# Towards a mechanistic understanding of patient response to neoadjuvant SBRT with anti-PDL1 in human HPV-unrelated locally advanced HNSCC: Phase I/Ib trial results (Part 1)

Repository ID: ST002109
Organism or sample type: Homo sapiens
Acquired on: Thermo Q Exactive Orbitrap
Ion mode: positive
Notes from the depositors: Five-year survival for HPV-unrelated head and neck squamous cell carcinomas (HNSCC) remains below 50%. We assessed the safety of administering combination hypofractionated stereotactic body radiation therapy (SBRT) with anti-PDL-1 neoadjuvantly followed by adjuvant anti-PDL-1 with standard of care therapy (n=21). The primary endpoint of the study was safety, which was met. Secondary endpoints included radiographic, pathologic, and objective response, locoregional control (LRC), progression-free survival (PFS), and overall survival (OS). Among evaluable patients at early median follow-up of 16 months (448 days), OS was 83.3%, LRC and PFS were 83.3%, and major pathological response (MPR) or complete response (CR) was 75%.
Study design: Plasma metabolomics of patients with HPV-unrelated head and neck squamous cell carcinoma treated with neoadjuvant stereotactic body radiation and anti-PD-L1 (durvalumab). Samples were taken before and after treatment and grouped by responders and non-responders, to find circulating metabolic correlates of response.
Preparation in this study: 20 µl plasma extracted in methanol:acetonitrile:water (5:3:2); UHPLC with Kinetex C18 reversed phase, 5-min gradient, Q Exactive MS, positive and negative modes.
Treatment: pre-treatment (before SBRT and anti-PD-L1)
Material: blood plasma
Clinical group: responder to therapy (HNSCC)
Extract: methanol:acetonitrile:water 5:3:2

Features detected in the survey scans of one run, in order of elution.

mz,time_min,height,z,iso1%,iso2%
100.113,1.86,5.0e4,-,-,-
82.538,1.86,4.9e4,-,-,-
111.092,1.86,4.1e4,-,-,-
312.217,1.87,2.3e5,-,-,-
127.112,1.87,1.5e5,-,-,-
480.157,1.87,8.0e4,-,-,-
227.175,1.87,5.7e4,-,-,-
99.045,1.87,5.7e4,-,-,-
331.129,1.87,4.8e4,-,-,-
582.207,1.87,2.9e5,1,39,31
568.340,1.87,2.6e5,-,-,-
302.232,1.87,2.4e5,-,-,-
656.225,1.87,1.4e5,1,50,45
337.014,1.87,1.4e5,-,-,-
302.020,1.87,1.3e5,-,-,-
508.188,1.87,1.3e5,-,-,-
556.174,1.87,1.2e5,-,-,-
367.991,1.87,1.1e5,-,-,-
630.193,1.87,1.0e5,-,-,-
112.018,1.87,9.9e4,-,-,-
103.051,1.87,8.9e4,-,-,-
167.056,1.87,8.7e4,-,-,-
482.324,1.87,8.5e4,-,-,-
143.082,1.87,8.3e4,-,-,-
90.092,1.87,7.7e4,-,-,-
139.112,1.87,7.1e4,-,-,-
380.256,1.87,6.7e4,-,-,-
537.149,1.87,6.6e4,-,-,-
214.123,1.87,5.8e4,-,-,-
197.081,1.87,4.6e4,-,-,-
183.138,1.87,4.0e4,-,-,-
610.183,1.87,3.7e4,-,-,-
86.097,1.88,2.9e5,-,-,-
223.988,1.88,1.6e5,-,-,-
146.060,1.88,1.6e5,-,-,-
149.045,1.88,1.5e5,-,-,-
199.169,1.88,1.4e5,-,-,-
304.175,1.88,1.3e5,-,-,-
143.034,1.88,1.2e5,-,-,-
128.107,1.88,1.0e5,-,-,-
264.180,1.88,9.9e4,-,-,-
75.056,1.88,8.7e4,-,-,-
264.090,1.88,7.0e4,-,-,-
183.102,1.88,6.8e4,-,-,-
144.102,1.88,6.7e4,-,-,-
223.169,1.88,6.1e4,-,-,-
179.143,1.88,5.6e4,-,-,-
227.128,1.88,5.2e4,-,-,-
391.284,1.88,4.7e4,-,-,-
112.051,1.88,4.4e4,-,-,-
194.154,1.88,4.4e4,-,-,-
201.112,1.88,4.2e4,-,-,-
233.139,1.88,3.7e4,-,-,-
89.060,1.88,8.0e4,-,-,-
130.159,1.88,6.9e4,-,-,-
142.123,1.88,6.1e4,-,-,-
207.159,1.88,5.7e4,-,-,-
122.060,1.88,4.1e4,-,-,-
628.195,1.89,2.8e5,-,-,-
107.071,1.89,1.4e5,-,-,-
332.207,1.89,1.3e5,-,-,-
338.232,1.89,1.2e5,-,-,-
508.376,1.89,1.1e5,-,-,-
274.183,1.89,8.5e4,-,-,-
358.259,1.89,8.0e4,-,-,-
185.115,1.89,6.9e4,-,-,-
104.071,1.89,6.8e4,-,-,-
152.071,1.89,6.1e4,-,-,-
127.076,1.89,5.2e4,-,-,-
490.207,1.89,3.9e4,-,-,-
495.327,1.89,1.4e5,-,-,-
219.174,1.89,5.8e4,-,-,-
200.201,1.89,3.2e4,-,-,-
108.045,1.89,3.2e4,-,-,-
83.081,1.90,9.3e4,-,-,-
309.227,1.90,6.6e4,-,-,-
111.045,1.90,4.8e4,-,-,-
140.071,1.90,3.5e4,-,-,-
98.072,1.90,3.4e4,-,-,-
230.175,1.91,6.2e4,-,-,-
87.045,1.91,4.5e4,-,-,-
209.154,1.91,4.4e4,-,-,-
379.044,1.91,3.6e4,-,-,-
509.380,1.91,3.4e4,-,-,-
373.097,1.91,1.4e5,-,-,-
299.258,1.91,5.0e4,-,-,-
73.048,1.91,4.6e4,-,-,-
149.060,1.92,9.3e4,-,-,-
360.274,1.92,7.2e4,-,-,-
82.066,1.92,6.6e4,-,-,-
122.097,1.92,6.1e4,-,-,-
777.693,1.92,5.2e4,-,-,-
281.247,1.92,5.1e4,-,-,-
89.069,1.92,4.8e4,-,-,-
240.159,1.92,4.0e4,-,-,-
102.067,1.92,2.9e5,-,-,-
363.216,1.92,2.1e5,-,-,-
98.985,1.92,1.6e5,-,-,-
155.047,1.92,1.3e5,-,-,-
85.068,1.92,9.2e4,-,-,-
519.139,1.92,8.1e4,1,47,-
504.308,1.92,5.5e4,-,-,-
267.185,1.92,5.3e4,-,-,-
675.543,1.92,4.2e4,-,-,-
361.201,1.92,4.0e4,-,-,-
146.980,1.93,1.3e5,-,-,-
300.199,1.93,7.9e4,-,-,-
130.065,1.93,7.6e4,-,-,-
129.128,1.93,6.6e4,-,-,-
787.664,1.93,5.9e4,-,-,-
213.185,1.93,5.2e4,-,-,-
269.201,1.93,4.2e4,-,-,-
813.683,1.93,1.8e5,1,50,26
296.212,1.93,1.7e5,-,-,-
650.439,1.93,1.7e5,-,-,-
340.248,1.93,1.6e5,1,30,-
140.011,1.93,1.4e5,-,-,-
352.291,1.93,1.3e5,-,-,-
190.086,1.93,1.3e5,-,-,-
216.196,1.93,1.3e5,-,-,-
171.138,1.93,9.5e4,-,-,-
482.360,1.93,9.2e4,-,-,-
95.061,1.93,7.9e4,-,-,-
356.293,1.93,7.6e4,-,-,-
792.589,1.93,6.8e4,-,-,-
315.134,1.93,6.8e4,-,-,-
330.228,1.93,6.4e4,-,-,-
288.160,1.93,6.0e4,-,-,-
209.117,1.93,5.6e4,-,-,-
297.243,1.93,5.6e4,-,-,-
127.016,1.93,4.9e4,-,-,-
143.107,1.93,4.6e4,-,-,-
740.522,1.93,4.4e4,-,-,-
121.101,1.93,4.3e4,-,-,-
299.139,1.93,4.3e4,-,-,-
255.159,1.93,4.2e4,-,-,-
833.585,1.93,4.1e4,-,-,-
510.391,1.93,3.9e4,-,-,-
119.086,1.93,3.8e4,-,-,-
117.070,1.93,3.6e4,-,-,-
124.076,1.93,3.6e4,-,-,-
103.132,1.93,3.5e4,-,-,-
239.164,1.93,2.8e4,-,-,-
735.572,1.94,2.7e5,-,-,-
689.559,1.94,2.2e5,1,46,-
519.325,1.94,1.7e5,-,-,-
81.046,1.94,1.6e5,-,-,-
733.557,1.94,1.5e5,-,-,-
480.344,1.94,1.4e5,-,-,-
757.557,1.94,9.8e4,-,-,-
790.559,1.94,9.6e4,1,37,-
200.165,1.94,8.9e4,-,-,-
212.165,1.94,7.9e4,-,-,-
478.293,1.94,7.6e4,-,-,-
750.591,1.94,6.8e4,-,-,-
744.553,1.94,6.7e4,1,56,-
153.127,1.94,6.4e4,-,-,-
369.352,1.94,5.6e4,-,-,-
88.113,1.94,5.6e4,-,-,-
152.016,1.94,5.2e4,-,-,-
366.264,1.94,4.6e4,-,-,-
151.061,1.94,4.1e4,-,-,-
107.086,1.94,3.9e4,-,-,-
139.988,1.94,3.5e4,-,-,-
120.081,1.94,3.2e4,-,-,-
153.066,1.94,2.8e4,-,-,-
468.308,1.94,2.2e5,1,27,-
811.665,1.94,1.9e5,1,47,-
82.639,1.94,1.7e5,-,-,-
83.486,1.94,1.6e5,-,-,-
759.634,1.94,1.3e5,-,-,-
226.216,1.94,1.2e5,-,-,-
725.557,1.94,1.0e5,1,37,-
382.271,1.94,6.4e4,-,-,-
456.331,1.94,6.1e4,-,-,-
566.321,1.94,5.3e4,-,-,-
681.276,1.94,5.1e4,-,-,-
747.572,1.94,4.8e4,-,-,-
773.652,1.94,4.1e4,-,-,-
336.278,1.94,3.9e4,-,-,-
229.143,1.94,3.6e4,-,-,-
356.071,1.94,3.5e4,-,-,-
168.066,1.94,3.2e4,-,-,-
190.050,1.94,2.9e4,-,-,-
144.982,1.95,2.7e5,-,-,-
834.600,1.95,2.2e5,1,57,25
785.649,1.95,2.1e5,1,43,-
466.316,1.95,1.7e5,1,33,-
510.356,1.95,1.5e5,1,36,-
781.555,1.95,1.4e5,-,-,-
480.308,1.95,1.1e5,-,-,-
330.264,1.95,9.3e4,-,-,-
271.227,1.95,6.8e4,-,-,-
87.081,1.95,4.9e4,-,-,-
479.189,1.95,4.9e4,-,-,-
195.138,1.95,4.9e4,-,-,-
651.442,1.95,4.8e4,-,-,-
299.269,1.95,4.2e4,-,-,-
790.621,1.95,4.1e4,-,-,-
232.136,1.95,3.9e4,-,-,-
168.077,1.95,3.2e4,-,-,-
543.327,1.96,2.0e5,-,-,-
125.000,1.96,1.2e5,-,-,-
255.206,1.96,1.2e5,-,-,-
116.053,1.96,8.2e4,-,-,-
796.583,1.96,7.4e4,1,67,-
251.128,1.96,6.4e4,-,-,-
166.026,1.96,6.3e4,-,-,-
315.264,1.96,6.2e4,-,-,-
570.355,1.96,6.0e4,-,-,-
717.589,1.96,5.8e4,-,-,-
386.290,1.96,5.7e4,-,-,-
799.667,1.96,5.0e4,-,-,-
187.130,1.96,4.8e4,-,-,-
298.082,1.96,4.8e4,-,-,-
151.075,1.96,3.9e4,-,-,-
193.122,1.96,3.8e4,-,-,-
302.215,1.96,1.8e5,-,-,-
167.143,1.96,4.0e4,-,-,-
414.300,1.96,3.3e4,-,-,-
157.122,1.96,3.1e4,-,-,-
301.285,1.97,7.1e4,-,-,-
706.537,1.97,5.6e4,-,-,-
186.076,1.97,2.9e4,-,-,-
316.284,1.97,4.0e4,-,-,-
142.086,1.97,2.5e4,-,-,-
101.035,1.97,2.5e4,-,-,-
120.066,1.97,2.0e4,-,-,-
223.096,1.98,2.2e5,-,-,-
240.232,1.98,1.9e5,-,-,-
82.638,1.98,1.6e5,-,-,-
83.487,1.98,1.5e5,-,-,-
181.086,1.98,1.1e5,-,-,-
344.212,1.98,1.1e5,-,-,-
83.040,1.98,9.8e4,-,-,-
169.122,1.98,9.1e4,-,-,-
98.080,1.98,8.7e4,-,-,-
85.068,1.98,8.6e4,-,-,-
123.117,1.98,7.8e4,-,-,-
146.118,1.98,7.3e4,-,-,-
171.076,1.98,7.0e4,-,-,-
458.347,1.98,5.4e4,-,-,-
290.269,1.98,5.1e4,-,-,-
215.164,1.98,4.4e4,-,-,-
141.127,1.98,3.8e4,-,-,-
132.531,1.98,3.6e4,-,-,-
830.565,1.98,3.5e4,-,-,-
100.051,1.98,3.2e4,-,-,-
87.045,1.98,3.1e4,-,-,-
750.542,1.98,2.6e4,-,-,-
200.201,1.98,2.5e4,-,-,-
149.071,1.98,2.4e4,-,-,-
228.232,1.98,2.2e4,-,-,-
780.552,1.98,2.6e5,-,-,-
546.355,1.98,2.3e5,-,-,-
756.553,1.98,2.1e5,-,-,-
772.585,1.98,1.7e5,1,51,-
766.574,1.98,1.6e5,1,55,-
105.043,1.98,1.5e5,-,-,-
499.348,1.98,1.4e5,-,-,-
151.112,1.98,1.4e5,-,-,-
794.605,1.98,1.4e5,1,45,-
768.588,1.98,1.3e5,1,47,-
322.186,1.98,1.2e5,-,-,-
125.096,1.98,9.3e4,-,-,-
227.164,1.98,9.2e4,-,-,-
133.101,1.98,8.7e4,-,-,-
800.615,1.98,8.5e4,1,49,-
706.586,1.98,8.2e4,-,-,-
742.573,1.98,7.3e4,1,49,-
804.551,1.98,7.2e4,-,-,-
736.574,1.98,7.0e4,-,-,-
352.793,1.98,7.0e4,-,-,-
227.200,1.98,7.0e4,-,-,-
534.295,1.98,6.9e4,-,-,-
197.154,1.98,6.8e4,-,-,-
832.583,1.98,6.8e4,-,-,-
209.154,1.98,6.5e4,-,-,-
793.592,1.98,5.8e4,-,-,-
272.258,1.98,5.3e4,-,-,-
197.165,1.98,5.1e4,-,-,-
770.566,1.98,4.7e4,-,-,-
155.143,1.98,4.6e4,-,-,-
83.076,1.98,4.6e4,-,-,-
99.081,1.98,4.2e4,-,-,-
144.138,1.98,4.1e4,-,-,-
412.306,1.98,4.1e4,-,-,-
194.526,1.98,3.9e4,-,-,-
322.259,1.98,3.9e4,-,-,-
243.159,1.98,3.8e4,-,-,-
288.290,1.98,3.8e4,-,-,-
338.341,1.98,3.6e4,-,-,-
557.173,1.98,3.4e4,-,-,-
328.230,1.98,3.2e4,-,-,-
142.050,1.98,3.1e4,-,-,-
356.795,1.98,3.1e4,-,-,-
111.092,1.98,3.1e4,-,-,-
111.045,1.98,3.0e4,-,-,-
149.133,1.98,3.0e4,-,-,-
235.206,1.98,3.0e4,-,-,-
83.045,1.98,2.9e4,-,-,-
356.070,1.98,2.8e4,-,-,-
173.078,1.98,2.8e4,-,-,-
299.062,1.98,2.5e4,-,-,-
286.201,1.98,2.4e4,-,-,-
207.138,1.98,2.3e4,-,-,-
502.293,1.99,2.4e5,1,28,-
356.279,1.99,2.1e5,1,23,-
277.128,1.99,1.1e5,-,-,-
295.227,1.99,8.7e4,-,-,-
746.568,1.99,8.2e4,-,-,-
508.340,1.99,7.9e4,-,-,-
203.091,1.99,6.1e4,-,-,-
754.537,1.99,4.1e4,-,-,-
572.371,1.99,3.9e4,-,-,-
242.284,1.99,3.7e4,-,-,-
282.279,1.99,3.3e4,-,-,-
583.255,2.00,3.9e4,-,-,-
344.279,2.01,2.7e5,1,24,-
331.248,2.01,1.1e5,-,-,-
163.112,2.01,7.6e4,-,-,-
85.068,2.01,7.0e4,-,-,-
313.237,2.01,3.7e4,-,-,-
205.086,2.01,2.2e4,-,-,-
230.248,2.01,2.1e5,1,12,-
254.248,2.01,1.3e5,1,23,-
214.253,2.01,5.2e4,-,-,-
239.164,2.01,2.1e4,-,-,-
448.305,2.01,2.1e4,-,-,-
311.221,2.01,1.8e4,-,-,-
796.615,2.01,1.5e4,-,-,-
358.228,2.02,2.8e5,1,27,-
181.159,2.02,2.8e4,-,-,-
261.110,2.02,1.8e4,-,-,-
169.086,2.02,1.5e4,-,-,-
163.075,2.02,6.9e4,-,-,-
136.022,2.02,3.4e4,-,-,-
239.128,2.02,2.8e4,-,-,-
154.086,2.02,2.4e4,-,-,-
384.325,2.02,1.8e4,-,-,-
526.293,2.03,1.2e5,-,-,-
246.152,2.03,6.0e4,-,-,-
193.159,2.03,5.9e4,-,-,-
83.041,2.03,5.8e4,-,-,-
547.359,2.03,5.3e4,-,-,-
796.523,2.03,2.4e4,-,-,-
510.392,2.03,1.8e4,-,-,-
225.139,2.03,1.8e4,-,-,-
241.105,2.03,1.7e4,-,-,-
371.317,2.03,1.7e4,-,-,-
792.554,2.03,1.3e4,-,-,-
330.246,2.03,4.9e4,-,-,-
358.295,2.03,4.4e4,-,-,-
191.164,2.04,9.8e4,-,-,-
273.253,2.04,8.9e4,-,-,-
213.146,2.04,7.6e4,-,-,-
233.111,2.04,6.8e4,-,-,-
229.180,2.04,5.6e4,-,-,-
250.178,2.04,4.7e4,-,-,-
394.295,2.04,3.9e4,-,-,-
175.148,2.04,3.1e4,-,-,-
82.639,2.04,3.1e4,-,-,-
236.222,2.04,2.3e4,-,-,-
118.123,2.04,1.8e4,-,-,-
828.548,2.04,1.8e4,-,-,-
173.154,2.04,1.6e4,-,-,-
265.089,2.04,1.5e4,-,-,-
380.256,2.04,1.4e4,-,-,-
156.138,2.04,1.4e4,-,-,-
224.063,2.05,1.9e5,1,8,-
264.090,2.05,1.6e5,-,-,-
211.169,2.05,5.5e4,-,-,-
527.296,2.05,3.6e4,-,-,-
207.032,2.05,3.2e4,-,-,-
248.059,2.05,3.0e4,-,-,-
156.042,2.05,2.5e4,-,-,-
225.043,2.05,1.7e4,-,-,-
716.522,2.05,1.3e4,-,-,-
277.201,2.05,1.2e4,-,-,-
269.259,2.05,2.7e5,1,15,-
454.293,2.05,1.5e5,1,27,-
414.300,2.05,9.5e4,1,26,-
472.304,2.05,2.4e4,-,-,-
214.090,2.05,1.7e4,-,-,-
153.139,2.05,1.5e4,-,-,-
240.196,2.05,1.4e4,-,-,-
279.093,2.06,2.9e5,1,19,-
432.311,2.06,2.5e5,1,27,-
463.232,2.06,1.1e5,1,23,-
268.263,2.06,7.7e4,-,-,-
177.164,2.06,7.3e4,-,-,-
109.065,2.06,5.2e4,-,-,-
302.305,2.06,4.9e4,-,-,-
526.265,2.06,4.2e4,1,44,-
195.174,2.06,4.1e4,-,-,-
467.348,2.06,3.4e4,-,-,-
356.262,2.06,3.0e4,-,-,-
354.319,2.06,3.0e4,-,-,-
741.526,2.06,2.1e4,-,-,-
771.571,2.06,1.9e4,-,-,-
